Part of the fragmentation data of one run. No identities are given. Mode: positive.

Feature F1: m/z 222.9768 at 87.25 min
[98.0763,37],
[121.0599,48],
[123.0250,88],
[134.9847,48],
[137.0292,65],
[139.0907,47],
[140.0916,36],
[149.0575,129],
[161.1259,44],
[163.0609,230],
[165.0435,282],
[166.1902,63],
[167.0510,149],
[177.1148,151],
[179.0164,109],
[181.1113,121],
[181.9979,128],
[187.2288,127],
[195.1171,101],
[205.0863,999],
[206.1096,95],
[207.0472,75]

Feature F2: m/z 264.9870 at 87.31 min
[221.9932,53],
[222.9769,999],
[223.9782,760],
[224.9790,247],
[247.2422,64],
[264.9871,821]

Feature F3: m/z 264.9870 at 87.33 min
[81.0401,35],
[94.9641,34],
[97.0711,31],
[111.1080,41],
[123.0035,45],
[135.1215,53],
[137.0532,51],
[149.1104,57],
[151.0913,46],
[153.0877,35],
[163.1731,72],
[165.1743,42],
[177.1003,65],
[180.9144,31],
[191.1664,41],
[204.9909,52],
[209.2249,36],
[219.2129,60],
[223.0971,46],
[229.2425,44],
[246.2138,37],
[247.2116,999]

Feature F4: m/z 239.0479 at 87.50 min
[123.0180,48],
[132.9902,97],
[165.1398,33],
[177.1356,34],
[178.1148,31],
[178.9665,999],
[181.1938,60],
[182.1990,41],
[193.2257,52],
[195.1721,49],
[196.0123,144],
[196.9848,468],
[203.2043,30],
[221.1598,424],
[222.0980,79]

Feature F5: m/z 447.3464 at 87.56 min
[85.0030,182],
[99.0095,175],
[141.0199,722],
[148.9461,59],
[289.0607,999],
[307.1690,304],
[429.4816,36],
[431.0646,50]

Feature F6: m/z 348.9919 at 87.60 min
[107.0895,47],
[123.0203,90],
[125.1266,61],
[179.1684,70],
[186.9630,154],
[195.0846,184],
[195.8008,52],
[205.2361,72],
[211.1071,62],
[227.1239,56],
[229.1553,65],
[261.2487,146],
[267.0364,230],
[273.0294,76],
[286.2494,93],
[289.2840,138],
[291.1964,323],
[303.3318,181],
[307.1560,228],
[321.3536,167],
[331.1999,999],
[332.4134,385]

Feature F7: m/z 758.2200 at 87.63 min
[146.9805,32],
[147.0652,59],
[149.0449,264],
[184.0732,999],
[207.0312,37],
[221.0843,184],
[225.0435,97],
[239.0954,36],
[281.0510,357],
[285.0104,94],
[299.0615,258],
[305.1353,35],
[326.9647,73],
[341.0172,223],
[344.9749,68],
[355.0708,65],
[359.0295,152],
[415.0353,70],
[517.9657,32]

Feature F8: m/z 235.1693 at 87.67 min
[136.0613,38],
[175.0783,160],
[177.0796,63],
[178.9694,151],
[191.0805,30],
[193.0017,999],
[194.0852,56],
[203.1265,31],
[217.0946,272]

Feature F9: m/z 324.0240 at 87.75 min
[139.0311,53],
[180.0424,93],
[181.1437,70],
[212.1278,66],
[236.2086,67],
[238.9342,53],
[250.1618,49],
[260.2037,62],
[263.0389,66],
[264.0481,770],
[264.9738,999],
[265.9919,160],
[267.2095,92],
[268.1749,88],
[281.1636,96],
[282.0810,67],
[283.0740,43],
[289.2919,50],
[296.2747,117],
[305.3254,165],
[306.2634,645],
[307.2737,258]

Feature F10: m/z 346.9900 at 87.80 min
[167.0535,93],
[174.8794,117],
[181.1373,205],
[186.9800,208],
[191.1010,228],
[203.1988,94],
[217.1891,231],
[259.0836,106],
[265.0650,129],
[285.1862,154],
[287.1652,497],
[288.9615,154],
[291.2355,97],
[301.1404,109],
[303.0720,191],
[305.0594,128],
[307.0440,95],
[311.2052,457],
[315.1180,105],
[316.9309,199],
[329.2245,999],
[338.8465,114]

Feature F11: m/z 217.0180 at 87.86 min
[70.9697,35],
[89.0824,52],
[111.0101,46],
[129.1330,82],
[144.9412,48],
[147.0637,85],
[155.1826,828],
[157.0997,788],
[158.1238,107],
[158.9051,32],
[161.1986,85],
[171.1125,46],
[173.0247,946],
[175.0713,300],
[176.0385,33],
[181.0150,50],
[189.1478,81],
[199.0833,999],
[200.2209,46]

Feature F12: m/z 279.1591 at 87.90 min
[123.0540,84],
[148.9768,452],
[163.1598,62],
[167.0828,275],
[172.1152,208],
[173.2024,47],
[177.1449,116],
[195.0682,68],
[201.2274,52],
[204.0526,73],
[205.1075,999],
[207.0776,120],
[219.1292,185],
[221.1743,146],
[222.1584,76],
[235.1614,53],
[236.2783,67],
[237.1526,72],
[243.2957,278],
[251.1728,86],
[261.1592,773],
[262.2840,181]

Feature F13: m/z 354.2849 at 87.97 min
[87.0438,33],
[102.9990,999],
[124.0371,62],
[175.0720,682],
[183.0389,51],
[220.1830,35],
[248.1240,33],
[256.2347,44],
[264.9127,46],
[266.2753,47],
[269.0508,54],
[270.1284,35],
[272.0260,57],
[273.2907,49],
[281.1685,35],
[295.1053,87],
[296.2798,110],
[313.1343,41],
[318.3582,71],
[319.2683,56],
[336.2491,423],
[337.2479,543]

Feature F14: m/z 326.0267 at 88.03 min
[209.2232,39],
[238.2095,40],
[245.0989,49],
[251.0875,47],
[252.1551,36],
[265.0622,64],
[265.9660,999],
[266.9533,489],
[268.2355,84],
[280.2133,66],
[281.2585,31],
[282.0816,32],
[284.0950,54],
[290.1923,43],
[291.1957,60],
[298.2287,60],
[307.3754,62],
[308.2419,377],
[309.1964,96]

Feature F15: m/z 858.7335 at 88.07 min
[184.0110,999],
[442.7133,37],
[504.3438,42],
[574.6313,43],
[594.6896,62],
[601.6865,36],
[603.5364,79],
[712.7396,38],
[773.5618,39],
[776.9521,45],
[781.8608,31],
[790.2729,40],
[798.8938,77],
[799.6564,88],
[800.6766,44],
[812.9403,32],
[840.7819,205],
[841.7979,70]

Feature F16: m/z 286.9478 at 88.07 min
[104.9921,999],
[160.9782,34],
[177.0673,479],
[205.0454,41],
[244.0614,31],
[286.9502,36]

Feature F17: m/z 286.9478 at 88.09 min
[104.9240,999],
[123.1365,48],
[151.0858,31],
[155.1573,102],
[165.1028,37],
[177.0416,218],
[185.0540,41],
[190.0858,34],
[205.0040,235],
[226.1845,46],
[227.0333,168],
[229.1287,178],
[243.2688,95],
[245.1811,127],
[257.1183,81],
[268.1822,121],
[269.1369,364],
[270.0957,168]

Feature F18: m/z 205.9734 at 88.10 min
[99.9362,23],
[205.9740,999]

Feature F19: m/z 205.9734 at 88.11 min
[55.0423,99],
[89.0452,187],
[120.9358,136],
[125.0780,189],
[148.0646,112],
[148.9835,374],
[162.1845,927],
[162.9342,462],
[164.0459,705],
[170.1419,264],
[178.1672,587],
[188.0361,999],
[189.0807,629],
[191.2014,436],
[202.1899,267]

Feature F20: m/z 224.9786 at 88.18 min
[111.0434,87],
[123.1665,86],
[124.1138,70],
[138.0417,66],
[141.0566,62],
[149.0385,32],
[151.0909,80],
[155.1200,34],
[163.1104,30],
[165.1234,210],
[166.0439,49],
[167.0243,66],
[168.0785,147],
[179.0658,310],
[183.0799,203],
[184.0141,133],
[189.0734,57],
[197.0947,106],
[207.0995,999],
[208.1431,128]

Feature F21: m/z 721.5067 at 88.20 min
[184.0072,486],
[270.9936,233],
[349.2456,148],
[419.3780,160],
[421.2675,160],
[469.3672,186],
[493.5596,163],
[539.5132,300],
[563.4952,195],
[568.4560,158],
[607.5753,281],
[618.5214,152],
[635.7729,148],
[659.5639,169],
[661.5466,841],
[662.7487,428],
[663.8479,598],
[677.5986,146],
[685.4879,453],
[702.6180,227],
[703.6014,999],
[704.5797,462]

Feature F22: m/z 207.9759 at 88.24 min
[125.8357,9],
[135.0990,11],
[148.1142,14],
[151.1219,13],
[152.1099,13],
[166.0868,19],
[190.1235,12],
[207.9760,999]

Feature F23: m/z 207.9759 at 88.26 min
[58.0582,142],
[95.1342,148],
[115.9818,498],
[125.8347,44],
[148.0878,173],
[149.0932,46],
[151.1275,90],
[152.1303,122],
[162.1629,56],
[164.0207,103],
[165.1070,95],
[166.0435,380],
[167.0212,327],
[180.2048,452],
[190.1349,999],
[191.1202,793],
[193.1992,179]

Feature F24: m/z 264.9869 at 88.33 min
[221.9926,55],
[222.9769,999],
[223.9781,761],
[224.9789,235],
[247.2422,65],
[264.9870,801]

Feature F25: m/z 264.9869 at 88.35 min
[81.0458,34],
[95.0730,53],
[111.0765,35],
[123.0832,53],
[135.0371,57],
[137.1505,51],
[149.1683,81],
[151.1084,83],
[163.1462,32],
[165.1595,46],
[177.1677,48],
[181.1004,53],
[191.2130,41],
[205.1274,60],
[207.1059,63],
[223.1899,74],
[229.1396,40],
[237.1234,39],
[247.2223,999],
[248.0617,49]

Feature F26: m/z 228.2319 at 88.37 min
[88.0299,87],
[102.0258,78],
[111.1066,53],
[112.1052,143],
[126.0622,54],
[128.0636,415],
[133.0849,109],
[139.1455,77],
[150.1822,70],
[168.1155,344],
[169.1504,65],
[170.1155,183],
[171.0219,57],
[175.1580,162],
[181.9661,140],
[183.1960,74],
[186.0709,236],
[186.9109,64],
[192.2358,112],
[193.1759,222],
[210.1585,999],
[211.0628,706]

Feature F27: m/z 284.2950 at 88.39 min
[142.0125,39],
[153.1112,39],
[164.1642,33],
[168.1153,36],
[178.2041,32],
[197.1885,46],
[199.1259,37],
[203.0630,104],
[208.1455,39],
[211.0910,43],
[214.2450,45],
[224.1555,89],
[225.1599,92],
[226.1705,41],
[228.2089,35],
[242.1042,73],
[243.1276,42],
[248.1679,35],
[249.2304,393],
[266.1682,375],
[267.2270,999],
[268.1892,42]

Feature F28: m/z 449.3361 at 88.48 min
[85.0556,81],
[85.9849,85],
[99.1297,102],
[100.0767,81],
[141.0957,230],
[142.1645,231],
[205.2232,90],
[289.0576,131],
[290.2010,453],
[291.1606,332],
[333.4093,78],
[364.1028,143],
[364.9240,89],
[367.0364,190],
[369.3249,91],
[387.3044,133],
[389.4290,328],
[390.2889,92],
[391.3020,254],
[431.4484,999],
[432.3962,162],
[433.4124,99]

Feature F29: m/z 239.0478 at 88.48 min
[116.9679,244],
[117.9712,70],
[138.0004,595],
[156.0116,43],
[162.0005,281],
[179.0270,999],
[180.0108,65],
[180.9951,446],
[182.1539,86],
[195.0356,63],
[196.0394,277],
[197.0408,757],
[221.2020,42],
[222.1853,42]

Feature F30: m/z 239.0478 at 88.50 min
[132.9544,75],
[165.1196,43],
[178.9715,999],
[181.0818,68],
[182.1537,143],
[193.1817,67],
[195.1108,35],
[196.0042,180],
[196.9914,487],
[203.1359,51],
[221.1951,414],
[222.1803,52]

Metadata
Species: Homo sapiens
Mass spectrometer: LTQ Orbitrap Velos
Sample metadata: time: 7 hours; material: Calu-3 2B4 cells; method: lipidomics, positive mode; treatment: icMERS-CoV infection
Title: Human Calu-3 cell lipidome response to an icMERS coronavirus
